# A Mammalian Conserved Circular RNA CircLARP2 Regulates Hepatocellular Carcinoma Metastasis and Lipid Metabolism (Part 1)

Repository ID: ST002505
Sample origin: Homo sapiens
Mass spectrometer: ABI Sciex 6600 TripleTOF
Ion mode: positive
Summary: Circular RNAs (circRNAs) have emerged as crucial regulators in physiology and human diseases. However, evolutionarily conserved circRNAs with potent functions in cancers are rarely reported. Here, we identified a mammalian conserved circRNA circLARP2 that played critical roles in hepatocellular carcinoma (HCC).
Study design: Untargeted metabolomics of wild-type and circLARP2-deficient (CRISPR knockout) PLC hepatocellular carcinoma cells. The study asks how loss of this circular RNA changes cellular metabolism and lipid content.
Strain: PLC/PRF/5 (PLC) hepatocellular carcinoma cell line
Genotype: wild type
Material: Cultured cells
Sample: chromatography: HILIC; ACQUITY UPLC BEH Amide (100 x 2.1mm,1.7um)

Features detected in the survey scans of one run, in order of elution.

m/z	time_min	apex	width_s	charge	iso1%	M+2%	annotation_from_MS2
228.195	0.50	2.6e5	3	1	13	-
244.189	0.50	1.2e5	3	-	-	-
321.314	0.50	9.8e4	3	1	27	-
265.251	0.50	7.9e4	4	1	24	-
209.152	0.50	5.2e4	3	1	13	-
399.245	0.50	4.3e4	3	-	-	-
191.142	0.50	3.8e4	3	-	-	-
175.148	0.50	3.0e4	5	1	12	-
282.279	0.51	3.2e6	3	1	15	-
280.263	0.51	3.0e5	5	1	20	-
256.263	0.51	2.7e5	3	1	19	-
226.180	0.51	1.9e5	3	1	14	-
284.292	0.51	1.8e5	3	-	-	-
486.291	0.51	1.6e5	3	1	16	-
310.309	0.51	9.1e4	4	-	-	-
507.267	0.51	8.1e4	3	1	26	-
502.315	0.51	7.8e4	3	-	-	-	C29H44NO6+
354.334	0.51	5.8e4	4	1	22	-	C22H44NO2+
133.102	0.51	4.3e4	4	-	-	-
173.132	0.51	4.1e4	3	-	-	-
337.199	0.51	3.9e4	3	-	-	-
208.168	0.51	3.8e4	3	-	-	-
211.167	0.51	3.5e4	5	-	-	-
247.240	0.51	3.3e4	4	-	-	-
193.158	0.51	3.3e4	5	-	-	-
353.322	0.51	3.0e4	3	-	-	-
198.183	0.51	2.7e4	3	-	-	-
414.214	0.51	2.7e4	3	-	-	-
523.240	0.51	2.7e4	2	-	-	-
341.304	0.52	1.1e6	3	1	22	3
313.273	0.52	6.6e5	4	1	21	3
485.286	0.52	2.4e5	6	-	-	-	C29H41O6+
359.315	0.52	2.0e5	3	1	27	5
267.267	0.52	1.1e5	3	1	21	-
331.282	0.52	1.0e5	4	1	24	-
263.235	0.52	5.6e4	4	-	-	-
239.235	0.52	5.5e4	4	-	-	-
381.298	0.52	5.0e4	3	-	-	-
354.337	0.52	4.6e4	4	1	28	-	C22H44NO2+
109.100	0.52	2.8e4	6	-	-	-
155.106	0.52	2.6e4	6	-	-	-
249.255	0.52	2.4e4	3	-	-	-
355.283	0.53	3.1e5	3	1	27	-
336.325	0.53	2.2e5	4	1	24	-
296.257	0.53	1.3e5	2	-	-	-	C18H34NO2+
328.319	0.53	6.0e4	3	-	-	-
298.273	0.53	5.1e4	3	-	-	-	C18H36NO2+
352.319	0.53	5.0e4	4	-	-	-	C20H43NNaO2+
373.292	0.53	4.4e4	3	-	-	-
319.298	0.53	3.6e4	4	1	30	-	C22H39O+
200.200	0.53	3.4e4	3	-	-	-
272.257	0.54	2.9e5	2	1	15	-	C16H34NO2+
355.061	0.54	2.4e5	3	-	-	-
254.247	0.54	5.8e4	3	-	-	-
278.246	0.54	4.9e4	3	-	-	-
294.241	0.54	4.4e4	4	-	-	-
415.209	0.54	2.9e4	2	-	-	-
265.200	0.54	2.8e4	2	-	-	-
387.307	0.55	1.2e5	2	-	-	-
435.392	0.55	9.1e4	2	-	-	-
309.225	0.55	3.0e4	2	-	-	-
556.440	0.55	2.7e4	4	-	-	-
702.534	0.55	2.4e4	4	-	-	-
172.132	0.57	2.6e4	6	-	-	-
760.585	0.58	1.6e6	4	1	39	8
786.600	0.58	6.7e5	3	1	42	14
758.568	0.58	4.4e5	3	1	41	-	C42H80NO8P [M+H]+
784.583	0.58	9.6e4	3	1	45	-
782.566	0.58	7.1e4	3	1	45	-
744.584	0.58	7.1e4	3	1	47	-
184.072	0.58	6.4e4	4	1	7	-
792.586	0.58	5.3e4	4	-	-	-	PC O-38:6, C46H82NO7P [M+H]+
772.589	0.58	4.2e4	3	-	-	-
716.553	0.58	3.7e4	4	1	55	-	C40H78NO7P [M+H]+
774.595	0.58	3.4e4	3	1	42	-
732.553	0.59	7.8e5	3	1	36	11
746.587	0.59	1.2e5	3	-	-	-
718.567	0.59	8.7e4	3	1	42	-
706.535	0.59	8.5e4	3	1	37	8	C38H76NO8P [M+H]+
704.518	0.59	4.4e4	3	-	-	-
358.366	0.60	2.1e5	4	1	23	-	C22H48NO2+
356.351	0.60	9.5e4	4	1	24	-
330.336	0.61	7.8e5	3	1	17	2
290.268	0.61	9.4e4	3	1	15	-
316.322	0.61	5.4e4	4	-	-	-
374.360	0.61	2.4e4	6	1	27	-
302.305	0.63	1.4e6	3	1	15	-
346.330	0.63	4.4e4	4	1	25	-
288.290	0.63	3.3e4	3	-	-	-
367.130	0.63	2.9e4	3	1	21	-
318.299	0.64	2.4e5	3	1	12	3
362.324	0.64	4.7e4	3	1	20	-
274.274	0.65	3.2e6	3	1	12	1
703.571	0.65	9.2e4	3	1	49	18
338.341	0.67	8.2e4	13	1	29	-
219.174	0.68	3.8e4	8	1	19	-
355.063	0.68	3.7e4	5	1	19	7
246.242	0.73	1.4e5	7	1	18	2
232.169	0.74	2.6e4	139	-	-	-
130.064	0.75	3.0e4	18	1	14	-
